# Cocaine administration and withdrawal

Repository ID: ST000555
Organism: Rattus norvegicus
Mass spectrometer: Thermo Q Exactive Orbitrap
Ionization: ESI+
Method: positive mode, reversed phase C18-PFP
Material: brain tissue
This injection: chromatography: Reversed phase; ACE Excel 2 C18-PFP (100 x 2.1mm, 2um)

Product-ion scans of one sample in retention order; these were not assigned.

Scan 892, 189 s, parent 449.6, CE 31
434.5,14;
433.2,15;
432.3,100;
431.2,67;
430.4,20;
420.3,19;
417.1,18;
408.2,14;
405.0,14;
403.2,24;
390.3,16;
313.2,20;
312.2,36;
311.1,51

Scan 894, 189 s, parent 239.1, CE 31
225.0,4;
221.3,32;
220.3,13;
211.3,7;
210.2,4;
208.2,4;
207.1,7;
196.1,8;
195.0,16;
194.1,24;
193.1,53;
192.1,100;
163.1,26;
133.1,7

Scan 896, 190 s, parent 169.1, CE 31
151.1,100;
150.1,64;
141.1,4

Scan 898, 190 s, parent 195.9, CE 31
178.1,7;
177.1,7;
163.9,100

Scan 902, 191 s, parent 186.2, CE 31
170.1,14;
169.0,100;
168.2,53;
167.1,98;
157.0,21;
154.0,10;
153.1,9;
151.1,11;
143.2,9;
140.1,9;
139.1,15;
123.1,20;
111.1,11;
110.1,88

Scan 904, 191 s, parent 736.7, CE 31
726.2,9;
717.3,21;
700.7,6;
699.8,15;
691.5,5;
570.4,10;
472.4,18;
471.3,100;
454.3,14;
326.3,5;
325.3,31;
275.1,10;
258.3,9;
257.2,11

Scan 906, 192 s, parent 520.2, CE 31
503.2,100

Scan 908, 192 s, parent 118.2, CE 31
72.1,100

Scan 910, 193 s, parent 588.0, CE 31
562.8,100;
529.8,10

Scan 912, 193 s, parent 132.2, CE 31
86.2,100

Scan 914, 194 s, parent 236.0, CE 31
218.6,8;
159.2,100

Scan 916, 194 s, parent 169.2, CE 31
151.1,100;
150.1,61
